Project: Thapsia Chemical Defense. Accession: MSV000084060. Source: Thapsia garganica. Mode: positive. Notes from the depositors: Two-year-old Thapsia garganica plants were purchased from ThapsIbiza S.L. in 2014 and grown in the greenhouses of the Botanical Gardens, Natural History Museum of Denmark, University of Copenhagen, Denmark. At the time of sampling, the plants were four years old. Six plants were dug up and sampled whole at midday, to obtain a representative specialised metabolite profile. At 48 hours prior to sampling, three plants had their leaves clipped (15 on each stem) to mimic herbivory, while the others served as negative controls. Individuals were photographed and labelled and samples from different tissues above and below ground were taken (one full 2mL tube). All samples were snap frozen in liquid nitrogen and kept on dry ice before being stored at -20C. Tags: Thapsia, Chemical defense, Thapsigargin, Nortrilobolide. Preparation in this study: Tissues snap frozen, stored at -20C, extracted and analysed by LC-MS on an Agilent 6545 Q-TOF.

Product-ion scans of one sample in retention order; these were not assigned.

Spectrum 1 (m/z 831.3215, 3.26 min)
-----
291.776[0.03],
335.115[0.05],
339.158[0.03],
365.308[0.06],
365.327[0.02],
367.144[0.12],
381.166[0.17],
385.164[0.25],
399.181[0.22],
429.153[1.00],
429.249[0.03],
429.407[0.07],
429.438[0.03],
430.160[0.02],
440.665[0.03],
443.168[0.60],
443.250[0.03],
444.139[0.03],
444.175[0.04],
529.203[0.24],
529.242[0.03],
571.469[0.06],
572.480[0.14],
572.942[0.03],
573.044[0.06],
787.328[0.14],
829.361[0.02],
831.320[0.30]
-----

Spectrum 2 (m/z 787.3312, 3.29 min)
-----
184.072[0.04],
295.163[0.01],
341.173[0.24],
342.301[0.01],
377.189[0.03],
379.143[0.01],
381.168[0.13],
385.106[0.03],
385.162[1.00],
385.234[0.03],
385.419[0.01],
399.178[0.26],
440.957[0.01],
443.168[0.72],
443.273[0.02],
443.684[0.01],
444.170[0.03],
444.340[0.01],
626.447[0.01],
660.335[0.02],
723.396[0.03],
743.344[0.04],
769.460[0.01],
787.330[0.58]
-----

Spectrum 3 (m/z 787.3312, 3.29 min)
-----
55.054[0.03],
152.150[0.03],
155.152[0.02],
184.071[0.02],
197.133[0.04],
211.143[0.02],
283.129[0.02],
295.162[0.03],
297.184[0.08],
321.146[0.03],
339.157[0.02],
340.158[0.04],
341.144[0.02],
341.172[1.00],
341.241[0.03],
342.178[0.01],
381.167[0.20],
382.169[0.02],
385.162[0.30],
386.162[0.01],
399.178[0.89],
399.275[0.02],
399.400[0.01],
399.465[0.02],
400.182[0.05],
443.168[0.19],
444.169[0.02],
665.828[0.03]
-----

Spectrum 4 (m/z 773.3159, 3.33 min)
-----
83.049[0.01],
341.172[0.02],
367.151[0.01],
385.162[0.15],
386.163[0.01],
429.153[0.14],
729.321[0.02],
730.332[0.01],
773.315[1.00]
-----

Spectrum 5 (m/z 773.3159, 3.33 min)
-----
259.209[0.01],
341.172[0.14],
367.152[0.07],
385.163[1.00],
385.234[0.03],
385.286[0.01],
386.166[0.05],
429.152[0.70],
429.254[0.01],
430.155[0.04],
729.325[0.03],
773.314[0.51]
-----

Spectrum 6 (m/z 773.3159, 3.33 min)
-----
199.149[0.01],
297.182[0.03],
325.139[0.01],
341.172[0.52],
342.174[0.02],
367.152[0.08],
385.163[1.00],
385.262[0.03],
386.165[0.04],
429.152[0.12]
-----

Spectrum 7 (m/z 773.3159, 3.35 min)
-----
332.143[0.01],
341.172[0.20],
342.177[0.01],
367.150[0.09],
385.162[1.00],
385.846[0.01],
386.165[0.02],
429.153[0.70],
429.257[0.02],
430.156[0.04],
469.272[0.01],
729.327[0.02],
773.313[0.49]
-----

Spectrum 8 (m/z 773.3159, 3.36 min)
-----
184.074[0.02],
269.114[0.02],
297.182[0.04],
298.066[0.01],
317.098[0.02],
341.172[0.68],
341.264[0.01],
342.783[0.01],
367.152[0.05],
368.158[0.01],
385.162[1.00],
385.286[0.01],
385.366[0.01],
385.716[0.01],
386.164[0.06],
429.151[0.18]
-----

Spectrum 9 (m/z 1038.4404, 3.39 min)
-----
195.099[0.02],
529.206[0.33],
530.208[0.28],
531.220[1.00],
531.369[0.01],
532.224[0.33],
532.347[0.01],
1038.436[0.05]
-----

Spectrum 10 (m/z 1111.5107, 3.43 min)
-----
195.094[0.05],
431.167[0.11],
527.994[0.01],
529.201[0.01],
529.698[0.01],
531.218[1.00],
531.331[0.02],
531.741[0.02],
532.216[0.01],
532.259[0.03],
533.138[0.02],
533.820[0.01],
534.340[0.02],
549.990[0.02],
603.274[0.32],
606.288[0.04],
1111.507[0.15]
-----

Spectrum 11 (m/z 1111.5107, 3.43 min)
-----
83.049[0.41],
83.082[0.04],
193.083[0.20],
195.099[0.64],
241.103[0.19],
255.098[0.07],
291.122[0.52],
317.095[0.04],
399.215[0.09],
427.226[0.05],
431.164[0.07],
431.511[0.06],
503.229[0.03],
503.433[0.04],
531.222[1.00],
531.329[0.05],
533.231[0.06],
543.254[0.18],
603.280[0.25],
604.278[0.03],
604.302[0.03],
604.599[0.05],
605.260[0.03],
899.353[0.05],
1041.388[0.08],
1054.940[0.03],
1057.121[0.04],
1076.477[0.07]
-----

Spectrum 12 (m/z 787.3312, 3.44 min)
-----
184.072[0.05],
185.077[0.02],
225.123[0.01],
295.168[0.05],
297.181[0.03],
321.148[0.05],
323.161[0.02],
339.155[0.06],
341.172[1.00],
341.328[0.01],
341.368[0.01],
342.173[0.03],
343.689[0.02],
381.169[0.12],
385.161[0.40],
385.260[0.01],
399.178[1.00],
400.183[0.01],
443.167[0.05]
-----

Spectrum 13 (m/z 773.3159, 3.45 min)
-----
184.072[0.01],
341.173[0.15],
367.151[0.09],
385.162[1.00],
385.258[0.02],
429.152[0.59],
429.379[0.01],
471.156[0.01],
601.436[0.01],
729.323[0.04],
768.224[0.01],
773.315[0.80]
-----

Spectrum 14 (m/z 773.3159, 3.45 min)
-----
184.072[0.02],
245.078[0.01],
283.135[0.01],
297.182[0.03],
325.139[0.01],
341.172[0.70],
341.250[0.02],
342.174[0.03],
367.151[0.10],
385.163[1.00],
385.261[0.02],
385.315[0.01],
386.163[0.03],
429.155[0.11]
-----

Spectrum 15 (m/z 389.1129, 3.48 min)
-----
73.046[0.05],
149.019[0.01],
149.045[0.48],
149.090[0.02],
167.053[0.08],
207.032[0.16],
223.063[1.00],
223.121[0.03],
223.199[0.01],
224.063[0.04],
281.050[0.64],
281.113[0.03],
281.134[0.02],
281.866[0.01],
282.048[0.02],
291.154[0.02],
297.082[0.26],
298.082[0.01],
355.071[0.22],
371.102[0.06]
-----

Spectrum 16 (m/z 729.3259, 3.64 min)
-----
89.059[0.03],
218.091[0.01],
299.147[0.01],
341.172[0.27],
385.161[1.00],
385.257[0.02],
385.297[0.01],
385.404[0.01],
385.973[0.02],
386.161[0.04],
500.577[0.02],
547.329[0.02],
641.344[0.04],
685.333[0.05],
729.324[0.56]
-----

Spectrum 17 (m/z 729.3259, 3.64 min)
-----
110.059[0.02],
135.115[0.03],
165.161[0.02],
266.248[0.02],
275.201[0.02],
297.180[0.11],
297.258[0.02],
341.171[1.00],
341.409[0.01],
342.175[0.03],
385.161[0.27],
385.790[0.01],
386.150[0.01],
507.293[0.01]
-----

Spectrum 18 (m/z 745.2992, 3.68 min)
-----
184.072[0.02],
199.140[0.01],
263.233[0.01],
357.146[0.07],
399.036[0.01],
401.135[0.64],
401.241[0.01],
401.262[0.01],
401.676[0.02],
401.760[0.01],
402.044[0.01],
402.078[0.01],
402.162[0.01],
402.440[0.01],
402.717[0.01],
452.825[0.01],
645.287[0.04],
647.488[0.02],
657.321[0.05],
658.316[0.01],
686.920[0.05],
701.312[0.12],
701.859[0.01],
740.633[0.01],
740.829[0.01],
745.299[1.00]
-----

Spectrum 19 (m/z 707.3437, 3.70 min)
-----
183.117[0.01],
211.148[0.02],
239.143[0.06],
267.140[0.02],
271.132[0.02],
271.169[0.30],
285.147[0.06],
299.162[0.03],
313.143[0.18],
314.143[0.02],
317.175[0.02],
327.159[0.03],
345.167[0.05],
365.230[1.00],
365.324[0.02],
365.922[0.01],
366.234[0.01],
707.348[0.01]
-----

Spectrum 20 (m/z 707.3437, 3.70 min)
-----
107.085[0.02],
152.063[0.02],
171.117[0.02],
195.115[0.02],
197.092[0.02],
197.132[0.06],
205.079[0.02],
207.114[0.02],
211.148[0.31],
225.128[0.07],
239.142[0.24],
241.155[0.04],
249.126[0.05],
257.153[0.04],
267.137[0.09],
271.132[0.11],
271.169[0.42],
285.147[0.19],
291.180[0.02],
299.162[0.03],
313.142[0.11],
325.236[0.03],
347.150[0.02],
365.229[1.00],
365.322[0.02],
366.228[0.03],
385.190[0.01],
386.188[0.03]
-----

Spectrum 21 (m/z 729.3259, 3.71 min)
-----
341.172[0.21],
385.162[1.00],
386.165[0.04],
685.336[0.02],
729.323[0.84]
-----

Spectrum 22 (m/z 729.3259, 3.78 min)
-----
87.041[0.01],
108.895[0.04],
172.118[0.06],
293.205[0.06],
297.182[0.12],
341.173[1.00],
341.265[0.03],
341.412[0.01],
341.711[0.01],
341.764[0.02],
341.796[0.02],
342.169[0.06],
385.162[0.62],
385.234[0.02],
385.474[0.02],
475.178[0.06]
-----

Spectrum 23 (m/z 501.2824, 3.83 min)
-----
179.011[0.04],
247.132[0.01],
251.104[0.94],
251.187[0.02],
252.173[0.02],
253.309[0.01],
269.114[0.11],
269.758[0.02],
269.943[0.02],
270.958[0.01],
313.103[0.04],
339.162[0.01],
356.408[0.01],
357.166[1.00],
357.239[0.03],
358.169[0.14],
358.220[0.01],
498.129[0.01],
498.536[0.02],
501.281[0.58]
-----

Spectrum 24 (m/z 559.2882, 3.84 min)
-----
83.009[0.52],
83.058[0.02],
111.006[0.02],
111.041[0.76],
111.094[0.02],
118.095[0.04],
157.100[0.34],
157.188[0.02],
179.082[0.45],
179.150[0.02],
225.075[0.02],
239.104[0.03],
248.193[0.02],
249.088[1.00],
249.165[0.02],
249.234[0.03],
250.091[0.10],
267.098[0.19],
267.133[0.08],
281.145[0.05],
327.156[0.28],
327.940[0.02],
337.897[0.02],
415.170[0.13],
430.193[0.03],
473.212[0.03],
518.189[0.05],
541.391[0.03]
-----

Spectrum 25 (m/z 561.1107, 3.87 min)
-----
78.999[0.01],
111.040[0.03],
159.104[0.02],
179.082[0.08],
195.209[0.01],
268.778[0.01],
283.258[0.04],
327.153[0.03],
328.160[0.03],
329.157[0.01],
459.839[0.02],
557.659[0.02],
557.873[0.03],
557.962[0.01],
558.011[0.01],
558.036[0.01],
558.624[0.01],
561.110[1.00]
-----

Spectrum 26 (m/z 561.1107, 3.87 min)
-----
111.041[0.14],
111.097[0.01],
111.108[0.01],
112.043[0.07],
112.061[0.01],
181.087[0.05],
198.052[0.01],
217.102[0.01],
231.151[0.01],
288.925[0.02],
292.028[0.02],
525.061[0.01],
557.934[0.02],
558.840[0.02],
561.110[1.00]
-----

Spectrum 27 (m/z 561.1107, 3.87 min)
-----
158.104[1.00],
159.108[0.41],
159.159[0.03],
369.952[0.03],
405.224[0.23],
445.297[0.19],
454.704[0.05]
-----

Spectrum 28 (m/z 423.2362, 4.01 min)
-----
87.043[0.08],
87.053[0.03],
109.100[0.15],
109.150[0.01],
133.085[0.03],
136.930[0.02],
186.221[0.08],
195.078[0.10],
195.099[0.32],
195.168[0.01],
229.144[0.25],
229.243[0.01],
239.143[0.03],
251.125[0.16],
313.090[0.07],
317.315[0.02],
342.914[0.06],
342.953[0.01],
352.065[0.01],
405.288[0.04],
405.347[0.01],
423.235[1.00]
-----

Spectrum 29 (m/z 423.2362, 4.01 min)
-----
43.432[0.09],
81.067[1.00],
93.069[0.25],
236.455[0.36]
-----

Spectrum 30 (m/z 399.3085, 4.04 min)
-----
47.946[0.09],
62.973[0.04],
252.105[0.78],
252.148[0.11],
278.047[0.31],
399.303[1.00]
-----

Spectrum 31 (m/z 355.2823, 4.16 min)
-----
46.974[0.72],
55.963[0.07],
69.068[0.75],
95.048[1.00],
95.079[0.07],
95.099[0.05],
95.122[0.03],
145.012[0.32],
164.871[0.71],
164.923[0.03],
295.364[0.24]
-----

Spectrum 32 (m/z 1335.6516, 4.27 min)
-----
525.242[0.01],
673.240[0.01],
673.319[0.55],
673.410[0.02],
673.850[0.01],
685.320[1.00],
685.445[0.02],
685.580[0.01],
685.676[0.01],
685.744[0.01],
685.930[0.01],
686.322[0.06],
1289.558[0.01],
1335.650[0.77]
-----

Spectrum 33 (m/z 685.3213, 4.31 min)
-----
83.049[0.06],
123.039[0.01],
127.110[0.01],
136.119[0.02],
143.084[0.02],
153.055[0.02],
171.081[0.01],
182.068[0.02],
189.090[0.01],
211.070[0.02],
213.088[0.02],
215.103[0.02],
231.103[0.03],
237.088[0.03],
253.084[0.02],
337.137[0.02],
337.177[0.07],
381.130[0.08],
383.149[0.01],
399.141[0.07],
481.183[0.04],
482.186[0.01],
525.244[0.23],
573.487[0.02],
585.268[0.08],
625.298[0.21],
627.569[0.01],
685.318[1.00]
-----

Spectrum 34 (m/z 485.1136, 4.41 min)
-----
85.099[0.66],
93.068[0.37],
93.118[0.02],
155.012[0.15],
186.221[1.00],
269.204[0.30],
284.170[0.05],
311.173[0.53],
311.238[0.03],
431.768[0.20],
485.115[0.25]
-----

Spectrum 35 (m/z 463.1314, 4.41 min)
-----
73.046[0.07],
105.017[0.01],
149.044[0.22],
150.048[0.02],
167.055[0.05],
207.031[0.07],
223.063[1.00],
223.121[0.03],
224.061[0.02],
266.997[0.03],
281.051[0.75],
281.130[0.02],
297.082[0.58],
297.148[0.02],
297.316[0.01],
297.732[0.01],
298.080[0.02],
341.018[0.06],
355.069[0.33],
356.070[0.02],
371.100[0.33],
371.188[0.01],
372.098[0.02],
422.163[0.01],
429.088[0.06],
430.677[0.01],
445.120[0.02]
-----

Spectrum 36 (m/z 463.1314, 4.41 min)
-----
73.046[0.16],
147.063[0.01],
149.044[0.14],
189.019[0.01],
207.032[0.29],
223.063[0.59],
223.119[0.02],
223.139[0.02],
224.065[0.03],
265.020[0.02],
266.998[0.17],
281.050[1.00],
281.259[0.01],
282.050[0.04],
297.082[0.02],
341.018[0.09],
355.068[0.23],
356.068[0.03],
371.100[0.01]
-----

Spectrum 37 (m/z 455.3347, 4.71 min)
-----
74.098[1.00],
125.083[0.25],
163.109[0.52],
196.857[0.57],
233.189[0.42],
398.732[0.08],
453.177[0.14]
-----

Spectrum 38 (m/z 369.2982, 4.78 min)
-----
80.416[0.16],
236.574[1.00],
282.681[0.13],
294.835[0.15]
-----

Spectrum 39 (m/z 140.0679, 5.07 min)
-----
47.184[1.00]
-----

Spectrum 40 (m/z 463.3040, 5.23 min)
-----
43.020[0.05],
69.970[0.10],
79.055[0.29],
179.104[0.36],
179.139[0.03],
259.134[0.05],
463.303[1.00]
-----

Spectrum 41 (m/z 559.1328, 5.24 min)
-----
151.037[0.06],
211.032[0.41],
211.070[0.07],
270.993[0.27],
401.671[0.09],
401.767[0.01],
556.080[0.04],
559.131[1.00]
-----

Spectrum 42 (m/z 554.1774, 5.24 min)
-----
60.045[0.01],
73.046[0.10],
133.013[0.01],
149.046[0.01],
207.032[0.04],
223.064[0.36],
223.119[0.01],
265.020[0.01],
267.000[0.12],
281.051[0.19],
282.055[0.02],
290.230[0.01],
297.084[0.06],
341.019[0.03],
355.071[1.00],
355.275[0.01],
356.071[0.06],
371.102[0.43],
371.195[0.01],
372.104[0.04],
415.038[0.01],
429.088[0.03],
430.090[0.01],
445.118[0.02]
-----

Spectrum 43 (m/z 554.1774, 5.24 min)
-----
57.070[0.02],
73.047[1.00],
73.090[0.02],
73.100[0.01],
93.032[0.01],
147.065[0.06],
160.955[0.01],
189.022[0.02],
207.033[0.81],
207.105[0.03],
208.031[0.01],
209.010[0.01],
223.063[0.23],
224.068[0.02],
248.988[0.05],
250.968[0.05],
265.020[0.05],
266.999[0.74],
267.059[0.02],
267.999[0.03],
280.997[0.02],
281.052[0.56],
282.053[0.05],
285.007[0.02],
326.966[0.03],
339.039[0.02],
341.015[0.02],
355.071[0.15]
-----

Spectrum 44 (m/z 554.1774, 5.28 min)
-----
73.047[0.10],
147.064[0.01],
207.031[0.06],
223.064[0.43],
223.122[0.01],
223.142[0.01],
224.067[0.03],
266.999[0.12],
267.999[0.01],
281.051[0.24],
282.054[0.01],
297.082[0.09],
298.084[0.01],
341.018[0.06],
355.071[1.00],
355.161[0.02],
355.414[0.01],
356.071[0.09],
371.048[0.01],
371.102[0.45],
371.199[0.01],
372.102[0.02],
415.035[0.02],
429.088[0.03]
-----

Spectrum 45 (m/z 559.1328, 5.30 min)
-----
84.052[0.26],
93.953[0.05],
97.005[0.20],
121.065[0.53],
121.092[0.05],
181.079[0.12],
223.048[0.45],
223.099[0.03],
223.151[0.02],
231.097[0.36],
266.285[0.07],
323.221[0.26],
434.793[0.14],
559.128[1.00]
-----

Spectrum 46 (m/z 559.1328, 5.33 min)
-----
73.046[1.00],
73.085[0.05],
253.141[0.76],
471.354[0.09],
546.684[0.24],
559.130[0.78]
-----

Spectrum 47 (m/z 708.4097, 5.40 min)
-----
183.115[0.01],
340.157[0.01],
384.179[0.13],
597.486[0.02],
600.411[0.01],
610.461[0.01],
691.427[0.01],
691.863[0.01],
704.432[0.01],
708.408[1.00]
-----

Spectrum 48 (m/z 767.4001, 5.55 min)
-----
69.069[0.02],
140.068[0.02],
186.222[0.02],
325.235[0.03],
399.177[0.19],
399.257[0.01],
399.464[0.01],
443.170[0.01],
723.408[1.00],
723.538[0.02],
724.247[0.01],
724.358[0.02],
724.413[0.04],
724.492[0.01],
730.026[0.02],
734.403[0.02],
767.397[0.41]
-----

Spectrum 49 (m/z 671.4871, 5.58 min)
-----
81.069[0.07],
95.084[0.21],
109.100[0.11],
121.099[0.04],
195.133[0.02],
225.247[0.03],
319.221[0.25],
319.394[0.09],
330.117[0.20],
335.255[0.03],
347.184[0.07],
349.195[0.02],
352.917[0.04],
356.836[0.04],
375.250[0.11],
375.415[0.02],
436.893[0.03],
447.817[0.04],
489.359[0.05],
499.341[0.18],
539.962[0.03],
558.381[0.11],
569.333[0.13],
569.388[0.02],
601.369[0.04],
601.400[0.02],
654.541[0.03],
671.482[1.00]
-----

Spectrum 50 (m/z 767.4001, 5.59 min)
-----
60.044[0.06],
101.069[0.04],
115.076[0.05],
149.131[0.03],
186.219[0.05],
195.002[0.02],
211.147[0.03],
270.214[0.03],
295.164[0.03],
325.237[0.07],
339.156[0.14],
348.225[0.07],
355.188[0.06],
395.219[0.03],
399.177[1.00],
399.272[0.02],
399.424[0.02],
400.180[0.07],
401.954[0.02],
443.162[0.02],
444.169[0.02],
603.351[0.02],
603.447[0.04],
663.377[0.06],
669.467[0.05],
723.405[0.11],
724.405[0.06],
767.390[0.03]
-----

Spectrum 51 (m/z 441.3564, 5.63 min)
-----
91.054[0.17],
133.102[0.27],
133.147[0.01],
307.330[0.07],
441.356[1.00]
-----
